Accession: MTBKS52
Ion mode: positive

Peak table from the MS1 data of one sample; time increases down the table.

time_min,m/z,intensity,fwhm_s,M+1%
16.57,471.297,1.9e1,10,-
16.57,124.092,1.3e1,5,-
16.58,690.639,3.6e1,7,-
16.58,674.613,3.1e1,7,-
16.58,623.586,2.9e1,5,-
16.58,549.481,2.5e1,4,-
16.58,498.472,2.5e1,10,-
16.58,529.357,2.4e1,4,-
16.59,582.560,5.9e1,13,-
16.59,632.559,5.8e1,2,-
16.59,554.535,4.4e1,7,-
16.59,678.640,3.3e1,3,-
16.59,716.652,2.2e1,5,-
16.59,603.518,2.1e1,4,-
16.59,708.688,1.2e1,8,-
16.60,620.578,6.0e1,8,-
16.60,604.546,5.8e1,4,-
16.60,552.516,5.4e1,7,-
16.60,616.539,4.6e1,7,-
16.60,576.518,4.3e1,4,-
16.60,215.122,3.2e1,9,-
16.60,551.492,2.6e1,4,-
16.60,546.471,2.1e1,8,-
16.60,700.628,2.0e1,5,-
16.60,617.556,1.5e1,5,-
16.61,568.543,5.3e1,8,-
16.61,676.618,3.8e1,10,-
16.61,553.520,3.4e1,6,-
16.61,587.487,1.4e1,4,-
16.62,590.521,6.4e1,12,-
16.62,567.529,3.7e1,10,-
16.62,600.506,2.3e1,6,-
16.62,273.160,3.9e1,4,-
16.62,574.498,3.6e1,4,-
16.62,621.394,3.0e1,4,-
16.62,686.611,2.4e1,5,-
16.62,520.449,2.3e1,7,-
16.62,184.984,2.0e1,8,-
16.62,338.329,1.9e1,11,-
16.62,170.095,1.3e1,8,-
16.63,550.499,5.7e1,16,-
16.63,541.516,2.0e1,3,-
16.63,147.931,1.3e1,9,-
16.64,718.654,1.7e1,4,-
16.64,136.028,1.5e1,11,-
16.65,279.152,6.1e1,4,-
16.65,167.034,3.6e1,4,-
16.65,637.607,2.6e1,5,-
16.65,659.586,2.3e1,6,-
16.65,734.694,1.4e1,3,-
16.66,401.924,1.2e1,4,-
16.67,265.956,4.7e1,13,-
16.67,273.163,3.9e1,10,-
16.67,436.327,2.8e1,4,-
16.67,146.981,2.3e1,4,-
16.67,556.526,2.1e1,4,-
16.67,186.150,1.6e1,9,-
16.67,197.970,1.1e1,5,-
16.68,650.621,4.2e1,3,-
16.68,784.521,3.1e1,4,-
16.68,508.458,3.0e1,5,-
16.68,656.560,2.8e1,5,-
16.68,702.608,2.5e1,6,-
16.68,603.517,2.2e1,3,-
16.68,171.146,1.4e1,4,-
16.68,596.570,5.7e1,5,-
16.68,441.286,3.1e1,3,-
16.68,674.597,2.9e1,8,-
16.68,694.650,2.3e1,6,-
16.68,679.662,1.7e1,9,-
16.68,585.463,1.4e1,4,-
16.69,229.135,2.8e1,3,-
16.69,506.443,2.5e1,4,-
16.69,572.459,2.1e1,7,-
16.69,430.889,2.0e1,8,-
16.69,484.462,1.6e1,7,-
16.70,578.533,6.2e1,5,-
16.70,392.278,4.0e1,3,-
16.70,532.451,1.7e1,6,-
16.70,383.260,1.7e1,4,-
16.70,250.167,1.3e1,4,-
16.71,624.602,3.6e1,3,-
16.71,726.634,1.1e1,4,-
16.72,553.513,3.5e1,3,-
16.72,146.987,2.5e1,7,-
16.72,102.135,2.5e1,4,-
16.72,575.493,2.3e1,9,-
16.72,704.661,2.3e1,5,-
16.72,547.450,2.2e1,6,-
16.72,689.632,1.8e1,4,-
16.72,610.147,1.8e1,5,-
16.72,720.671,1.6e1,4,-
16.72,544.437,1.3e1,9,-
16.73,620.567,6.4e1,9,-
16.73,650.604,5.2e1,4,-
16.73,616.531,4.1e1,3,-
16.73,525.502,1.5e1,6,-
16.73,530.812,1.1e1,5,-
16.73,566.534,6.2e1,9,-
16.73,562.496,4.7e1,19,-
